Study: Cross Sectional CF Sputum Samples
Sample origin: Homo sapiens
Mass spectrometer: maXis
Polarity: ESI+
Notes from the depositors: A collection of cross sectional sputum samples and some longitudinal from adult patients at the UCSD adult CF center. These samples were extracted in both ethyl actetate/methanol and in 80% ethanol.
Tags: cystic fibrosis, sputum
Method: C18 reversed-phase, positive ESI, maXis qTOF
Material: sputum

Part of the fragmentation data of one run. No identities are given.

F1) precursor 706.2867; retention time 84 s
strong (>30%): 199.0514 216.0768 227.0443 245.0583 258.0943 259.0740 276.1024 298.1272 299.0710 344.1377 346.1125
medium (5-30%): 84.0055 112.8630 129.0711 148.0301 181.0378 181.0726 187.0847 198.0639 216.9499 217.0809 241.0701 245.0859 262.0547 283.1270 322.0999 327.1270 328.1022 362.1227 363.1395 376.1666 395.1429 413.1592 427.1837 440.2120 576.6554

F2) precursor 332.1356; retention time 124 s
strong (>30%): 104.9987 149.0316
medium (5-30%): 57.9860 77.0053 98.0889 105.0259 105.9982 107.8509 112.0543 122.0253 132.0458 150.0280 162.0266 164.8991 228.0852 295.1678 303.1485

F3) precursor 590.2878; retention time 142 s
strong (>30%): 127.0552 155.0526 244.1119
medium (5-30%): 101.0376 110.0365 200.1174 216.9411 226.1004 236.2552 237.1361 245.1162 246.1126 265.0790 269.1451 283.1705 325.1041 338.3376 341.1408 380.2339 381.1571 381.1994 411.1927 412.1809 413.1380 417.1236 450.2752 476.2102 508.2414 509.7240 511.2152 514.2537 523.6778 529.2334 544.6833 544.7343 561.7964

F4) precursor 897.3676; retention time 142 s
strong (>30%): 244.1114 654.2402
medium (5-30%): 127.0602 147.0499 196.1630 245.1156 258.1016 286.0972 301.1013 341.1297 343.1204 358.1602 369.1288 415.1577 426.1506 472.2096 513.2057 517.1609 530.2354 535.2965 541.2167 609.2527 610.2259 628.2527 636.2755 637.2186 638.2128 641.2481 655.2426 799.3664 862.3480 880.3450 881.3643 882.3253 895.4196 897.3693

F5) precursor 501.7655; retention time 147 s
strong (>30%): 127.0563 155.0540 500.2077
medium (5-30%): 87.0629 116.0424 147.0474 167.0935 181.0784 187.0874 198.2207 227.0807 244.1081 244.1461 245.1080 252.1188 263.1244 295.1578 312.1697 323.1612 327.6721 338.9376 354.6786 372.2174 375.1458 385.1357 387.1616 403.1488 420.2152 424.7190 425.7265 449.2761 451.1447 494.7332 500.0534

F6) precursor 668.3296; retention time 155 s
strong (>30%): 244.1112 245.0965 491.1895 514.1874 668.3275
medium (5-30%): 101.0296 110.0348 168.0392 171.0917 195.0564 213.0999 234.7694 239.0505 246.0930 256.1188 296.0820 297.1022 345.1771 363.1310 366.1277 398.2592 410.7173 415.2137 423.2245 435.7233 445.1856 453.2162 460.7381 463.2035 492.2034 497.1637 498.2769 527.2758 529.1376 536.7373 651.3489

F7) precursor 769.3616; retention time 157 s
strong (>30%): 597.2704 769.3615
medium (5-30%): 166.0297 195.0985 196.0934 213.1006 233.0726 267.1482 293.0950 304.1639 309.1806 310.1643 311.1623 335.1611 363.1306 364.1345 376.1938 401.2173 407.2230 407.2616 408.2249 411.1846 460.1902 478.2175 494.0833 496.1914 500.2043 508.2664 516.6277 569.2751 601.3098
weak (<5%): 119.0455 266.1418 289.0993 332.1654 417.1455

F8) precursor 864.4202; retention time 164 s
strong (>30%): 275.1184 335.1591 363.1584 389.1678 448.2462 476.2401 533.2668 590.2870 599.3124 696.3604 720.3530 864.4304
medium (5-30%): 147.0488 186.0662 210.8959 243.0890 257.1029 258.0926 266.1002 283.9909 315.3602 336.1617 364.1638 372.1422 373.1389 380.2069 447.1591 449.2529 477.2492 534.2647 551.2980 591.3015 658.3622 697.3640 718.3412 848.3978

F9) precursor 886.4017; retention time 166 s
strong (>30%): 886.4009
medium (5-30%): 132.0779 148.0497 168.0361 184.9742 203.0758 216.1043 244.1056 258.0887 261.1543 339.1497 341.1773 364.1873 375.1863 378.1549 379.1495 390.1457 429.1375 476.2403 496.2418 551.2818 570.1575 614.3143 624.3071 635.6837 648.2845 653.2302 686.2977 719.4937 739.2717 771.3323 814.1877 857.1865 865.4144 870.4691 871.4446

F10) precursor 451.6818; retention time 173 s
strong (>30%): 147.0516 266.0960 363.1545 365.1478
medium (5-30%): 54.0237 86.0582 101.0357 124.9399 130.0194 130.0452 132.0483 155.0599 206.0647 209.0637 215.1004 222.0723 228.1201 238.0969 241.2967 243.1222 251.1417 264.8948 265.9669 284.1438 290.1416 335.1633 336.1736 340.1367 359.6626 366.1595 372.1406 373.1416 388.1483 410.1604 429.6777 448.2466

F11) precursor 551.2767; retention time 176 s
strong (>30%): 183.0531 266.0976
medium (5-30%): 98.0378 114.0440 120.0500 129.0730 147.0523 164.0909 170.0428 183.1252 187.0841 195.0508 203.0856 211.1194 215.1207 217.1169 218.7576 235.8337 238.1001 247.0906 248.1167 267.0975 268.0979 280.1779 286.1656 335.1571 336.1617 344.0294 346.6783 353.0932 362.0850 363.1564 383.2181 385.1458 398.7155 424.1365

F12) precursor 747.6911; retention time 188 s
strong (>30%): 116.0425 127.0603 130.0226 132.9547 139.0319 177.1177 186.0657 195.0953 231.1554 237.1087 244.1138 245.1165 269.1121 281.1070 301.1325 322.9714 367.1796 381.1263 394.0611 395.2183 399.1763 414.9708 479.2608 480.1317 488.2197 517.2246 537.3318 538.2584 571.2173 591.3095 591.4139 592.0332 592.4150 626.3214 730.3113 745.3224

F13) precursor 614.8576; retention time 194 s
strong (>30%): 187.0846
medium (5-30%): 84.0462 101.0356 102.0395 152.0833 173.1053 185.1041 187.1155 188.0870 211.0874 215.1170 231.1009 241.0618 245.1723 267.1092 288.1394 337.0937 369.1924 372.0793 407.2186 408.2248 416.1700 451.1911 452.2601 471.2301 498.3122 504.2746 522.3065 529.3020 541.7180 545.2819 606.3633 606.8677 609.9617 612.3403 613.2852

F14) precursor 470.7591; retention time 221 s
strong (>30%): 86.0692 111.0526 113.0399 123.0842 140.0441 155.0870 163.9992 167.0123 168.0082 173.0608 173.1059 197.1033 212.1197 218.8576 225.1043 228.0313 236.1299 237.1208 238.1414 254.1437 255.1429 263.1248 312.1429 340.0584 341.1833 357.9884 358.9105 368.9949 379.2169 397.2321 420.2288 423.2198 433.1955 454.3637
medium (5-30%): 84.0079 233.0555

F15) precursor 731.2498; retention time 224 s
strong (>30%): 106.0303 160.0193 191.0598 201.0394 208.0888 223.0876 249.0728 333.0754 334.1093 350.1031 382.1329 413.1724 483.1636 582.2095
medium (5-30%): 110.0386 112.0439 127.0187 132.9514 136.0513 175.0070 179.0677 183.1400 215.0273 217.0378 224.0350 259.0617 265.9018 306.1039 307.9967 350.0399 364.1154 388.7395 416.2187 540.1884 559.2877 604.3188

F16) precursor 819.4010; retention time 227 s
strong (>30%): 819.3998
medium (5-30%): 46.9432 136.0470 186.0981 227.0866 248.1291 312.1766 336.1580 440.8922 445.9323 448.2484 480.0572 487.2296 501.8910 504.7721 527.2276 534.9378 535.0298 570.7133 611.9222 633.0553 643.0327
weak (<5%): 129.0719 194.0746 197.0886 219.1223 295.1373 406.0849 427.0400 450.9926 482.2856 485.8677 704.3615 712.0959 725.8051 775.3867

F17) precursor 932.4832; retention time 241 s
strong (>30%): 932.4819
medium (5-30%): 86.0619 100.0367 120.0544 126.0220 130.0838 142.0751 169.1094 173.1106 176.0397 185.0747 186.0467 187.1257 204.0603 212.1277 217.0597 221.0840 229.1420 229.1798 231.7846 329.1025 341.1851 366.1289 413.7486 426.2696 475.2133 488.2372 510.9324 519.7459 538.8719 545.1663 583.2914 585.2973 736.3513 799.0915 819.5406

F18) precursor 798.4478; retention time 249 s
strong (>30%): 229.1363 486.2248
medium (5-30%): 120.0477 134.9738 169.1119 187.1191 189.0936 191.0919 215.1147 230.1385 244.8672 288.1342 319.1382 337.0916 374.1469 398.7589 439.2073 458.2335 458.2499 459.2395 460.2472 487.2404 496.2817 508.2109 523.0045 537.2501 583.2908 654.3572 668.3449 669.3555 682.3510 683.3472 685.2619 704.3312 710.0707 741.1323

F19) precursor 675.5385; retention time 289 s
strong (>30%): 184.0500
medium (5-30%): 97.0263 110.0406 121.0520 131.0424 132.9614 183.9534 185.0524 185.1418 185.2068 224.9941 242.1371 244.9170 248.0445 302.1318 310.2545 310.8571 314.8091 315.0034 321.0731 336.0594 338.9301 355.1427 363.1750 364.2404 377.8959 384.7321 412.1807 419.2333 439.2406 447.8737 471.9854 473.3035 487.0601 500.2798 640.4390

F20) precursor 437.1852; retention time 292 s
strong (>30%): 437.1883
medium (5-30%): 98.9465 109.0707 120.0608 121.0520 121.9309 134.9706 135.0469 154.9830 164.9069 172.0813 173.0451 176.0475 207.1962 227.9413 248.0352 252.9343 257.1347 268.2541 295.0041 322.8997 325.9900 337.0831 337.1088 353.1750 401.2002
weak (<5%): 174.0168 319.2342 320.0659

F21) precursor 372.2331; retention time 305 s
strong (>30%): 372.2339
medium (5-30%): 356.2000 357.2034
weak (<5%): 214.0779 216.0868 235.1077 239.1272 240.9939 245.8981 246.1382 251.1422 251.2108 251.2580 268.2509 269.2572 284.1353 301.0202 302.8822 303.1709 304.1845 311.3376 313.1468 313.1819 319.1276 328.1872 329.1740 329.1952 330.2031 345.0329 356.2627 357.2927 358.2107 359.2495 360.1680 363.2259 369.1934

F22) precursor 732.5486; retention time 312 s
strong (>30%): 184.0505 316.3067
medium (5-30%): 316.3530 317.3123 318.3173 437.1828 438.1919
weak (<5%): 74.9666 79.9582 86.0581 102.0214 115.0463 129.0719 149.0239 159.0765 181.0553 191.9476 199.0192 200.1792 203.0758 235.0608 281.9573 306.2372 316.2644 319.1453 319.3158 398.1399 406.9466 412.8470 461.7581 465.2234 485.7536 486.9198 499.1645 574.2900 696.4014

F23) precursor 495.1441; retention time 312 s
strong (>30%): 184.0494 437.1863 438.1933
medium (5-30%): 67.0324 104.0723 110.0344 124.9753 154.9854 181.0132 185.0580 209.1640 212.0001 213.1770 240.2075 257.0549 258.0855 269.0459 280.9801 288.8964 294.9323 306.8254 309.1490 311.2358 313.1151 337.0989 338.0888 363.1069 378.1704 422.9743 439.1990 476.6700 477.5254 478.0947 478.3468 478.9296 482.3989

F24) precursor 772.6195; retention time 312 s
strong (>30%): 184.0501
medium (5-30%): 84.0425 86.0581 93.1136 135.0491 182.9060 184.0818 185.0541 211.1268 218.0494 226.2006 262.0965 313.0342 319.0565 333.1502 340.1316 351.0858 355.1053 359.2079 360.2072 361.2209 362.3004 363.2319 372.1903 408.0180 437.1859 438.1917 512.3348 532.0220 589.5490 631.5429 635.1776 654.2468 680.1715 770.6019 772.6216

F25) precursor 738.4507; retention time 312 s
strong (>30%): 184.0492 437.1877 438.1913
medium (5-30%): 87.0072 89.0184 130.0678 137.0274 186.0927 201.0579 218.0523 221.0276 233.1120 250.0493 258.0855 267.9123 293.2617 303.1175 316.3033 321.1159 324.2406 326.1407 338.2899 349.1737 353.1674 355.2664 365.2656 407.0949 413.8129 418.1920 432.2318 437.2462 439.1782 449.2674 511.1700 523.2819 642.1854

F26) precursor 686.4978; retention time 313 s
strong (>30%): 272.2787
medium (5-30%): 139.1068 176.0448 184.0543 207.2477 218.9928 272.3194 273.2816 437.1857
weak (<5%): 102.0194 112.0523 116.0381 120.9973 132.0756 186.0493 225.9793 229.0953 275.1092 277.0615 286.2297 325.1075 353.0703 357.1349 361.2153 374.0335 413.0126 425.1604 438.1922 439.1983 485.2061 499.2089 528.0494 548.2521 555.4485 568.2747 622.0197

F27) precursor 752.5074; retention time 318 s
strong (>30%): 184.0473 337.0925 338.2887 437.1846 438.1888
medium (5-30%): 94.9728 117.9784 126.0314 161.9838 162.0243 171.0164 176.9616 187.0787 250.8835 258.1306 269.0103 289.2821 296.1494 326.7517 335.2003 336.2458 337.7421 339.2417 339.2959 347.8826 397.2365 429.1010 439.1890 452.2604 473.3258 475.1007 550.4893 572.4628 600.9229 608.5540 707.9860

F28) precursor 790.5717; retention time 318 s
strong (>30%): 184.0500
medium (5-30%): 111.0841 120.0479 138.0279 146.9532 149.1017 162.0243 175.1083 183.0649 212.9945 229.0354 233.0303 233.1457 242.0230 250.0968 329.1567 339.2820 344.4206 350.2486 356.8762 408.1832 420.2318 429.0269 437.1837 439.1912 477.3392 478.2865 487.1573 542.3035 581.4158 605.5441 606.5552 648.5397 667.1034 731.5031 755.4456

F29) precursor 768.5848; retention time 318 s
strong (>30%): 184.0504
medium (5-30%): 86.0545 111.0883 124.9666 143.0485 146.9560 160.9555 185.0150 262.2321 311.1065 322.2323 407.1476 415.8582 437.1841 438.1896 471.3254 509.2443 616.2233 727.4777 768.5822
weak (<5%): 153.0018 185.0556 254.1945 270.1038 354.3023 355.1432 357.1879 452.1886 456.1625 475.2480 504.1921 548.2714 577.5253 597.0162 603.3571 711.5002

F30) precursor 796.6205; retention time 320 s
strong (>30%): 184.0499 796.6271
medium (5-30%): 168.0431 185.0512 191.0453 204.0773 219.0901 226.1110 339.2681 340.2946 341.2841 366.1371 383.2053 383.2793 384.8923 385.2199 393.1814 437.1895 440.2790 455.2075 475.2825 495.1534 511.1255 531.7702 544.3170 572.0678 607.5452 642.9775 695.5051 697.2520 721.1215 724.5421 728.5071 732.2678 762.7955 794.5954

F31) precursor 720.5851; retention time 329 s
strong (>30%): 184.0497
medium (5-30%): 124.9753 126.0200 129.0696 146.9519 164.9885 185.0508 206.9815 256.8127 279.2597 281.2533 282.2578 307.1284 309.1280 371.1485 372.1557 386.7037 387.1182 431.1247 447.2134 448.0420 460.2485 464.0291 478.4858 519.3121 533.0862 540.4796 542.5138 561.1837 575.5197 589.5585 629.2244 664.4843 665.4729 671.2317 683.0726

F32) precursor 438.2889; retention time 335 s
strong (>30%): 266.2675
medium (5-30%): 81.0378 84.0407 95.0522 97.0656 98.9467 124.9821 125.0888 133.0693 146.0726 154.9852 155.9872 156.0468 168.0141 169.0717 184.9527 190.9381 224.7856 241.0711 250.1249 267.2733 284.2801 285.2788 295.1920 299.0334 310.2968 319.0638 321.8004 327.2656 331.2011 338.3003 345.2214 364.2445 365.2506 371.1366 419.1929

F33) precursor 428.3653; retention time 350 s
strong (>30%): 309.2653 310.2666
medium (5-30%): 80.0152 95.0483 97.0264 99.0090 109.0708 111.0816 119.0499 121.0696 122.8770 123.0843 133.0303 133.0739 140.0394 142.9153 150.1109 156.0691 160.0562 163.0813 165.0623 172.9275 184.1532 187.8490 189.1101 190.9327 251.1605 298.2914 305.1216 309.3080 312.0011 312.2786 355.1842 381.1145 426.3954 428.3686

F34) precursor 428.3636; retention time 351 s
strong (>30%): 309.2639 310.2715
medium (5-30%): 82.0273 95.0463 97.0682 105.9409 134.9729 135.0884 163.0838 165.0659 175.0911 177.0672 183.9912 187.0975 201.1058 205.1022 217.1051 238.0554 251.1792 264.2574 269.0687 278.1645 281.0967 296.1147 296.2687 311.2674 343.2073 350.9516 371.1449 371.1708 371.2091 377.2161 383.2634 384.3344 426.3376 428.3661

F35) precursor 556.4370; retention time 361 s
strong (>30%): 133.0560 371.2214
medium (5-30%): 78.9001 89.0217 89.0366 117.1417 133.0830 134.0574 134.9775 159.9680 176.9720 177.0891 178.0954 184.0479 187.0731 239.1296 240.1828 255.1047 270.2669 279.1203 283.1538 288.2717 295.1782 299.8796 301.1521 313.0131 327.2091 328.2048 339.1498 372.2152 387.1927 435.2252 469.3719 501.3313 553.3728 556.4315

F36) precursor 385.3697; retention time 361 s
strong (>30%): 324.3120 325.3179
medium (5-30%): 107.0491 111.0798 127.0064 134.9706 157.0642 173.1105 193.0455 201.0974 202.1560 215.2110 268.2606 273.1902 285.1108 285.6952 287.1521 310.2827 322.3248 324.3732 331.1937 366.3582 367.3660 385.3719
weak (<5%): 150.1109 321.7397 324.6632 328.2228 330.1598

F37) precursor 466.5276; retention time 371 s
strong (>30%): 466.5276
medium (5-30%): 109.0728 242.2678 294.3000 312.3098 321.2272 343.2130
weak (<5%): 84.0407 99.0881 150.9940 167.0160 171.0422 176.9720 197.1500 214.2309 226.2277 240.2436 242.1619 244.2423 268.2802 270.2947 298.2891 312.1309 313.3192 319.2022 321.2601 322.2377 338.0889 353.2235 401.7658 406.9266 408.0342 412.3705 416.0159 451.3473 464.7619

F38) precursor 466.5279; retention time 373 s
strong (>30%): 466.5281
medium (5-30%): 226.2261 294.2969
weak (<5%): 101.9190 124.0546 125.0665 133.0624 134.9706 177.0752 180.0268 192.9958 197.9268 203.1495 215.1089 230.9766 240.2476 242.2654 243.2727 271.1632 271.3082 275.8385 295.0591 295.3030 314.2982 321.2329 343.2131 355.2103 357.2252 392.2790 393.3389 398.4653 436.4246 449.4909 458.8366 463.2460 463.3273

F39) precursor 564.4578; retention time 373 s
strong (>30%): 270.2636 321.1952 564.4560
medium (5-30%): 221.0971 265.1279 271.2659 321.2321 322.1941 546.4454
weak (<5%): 82.0670 99.0129 102.0563 104.0764 117.0385 128.0216 133.9285 149.0677 163.1219 165.0629 166.0579 175.0886 180.9987 210.8583 232.2842 240.0905 265.1633 299.2879 310.2956 311.2957 362.3612 392.9764 435.2876 509.4036 525.3306 547.4351 548.4675

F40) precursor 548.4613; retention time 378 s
strong (>30%): 219.1539 270.2616 548.4614
medium (5-30%): 102.0569 219.1956 220.1586 259.1502 270.3086 271.2665 288.2780 305.1998 376.3841
weak (<5%): 59.0589 88.0369 98.9516 119.0520 138.1049 147.0909 161.1068 174.0772 204.1284 249.1293 256.2684 269.7672 270.0939 299.3533 319.3693 366.2544 394.3860 407.3119 410.4192 415.3069 449.1161 449.8284 492.4070 546.4991
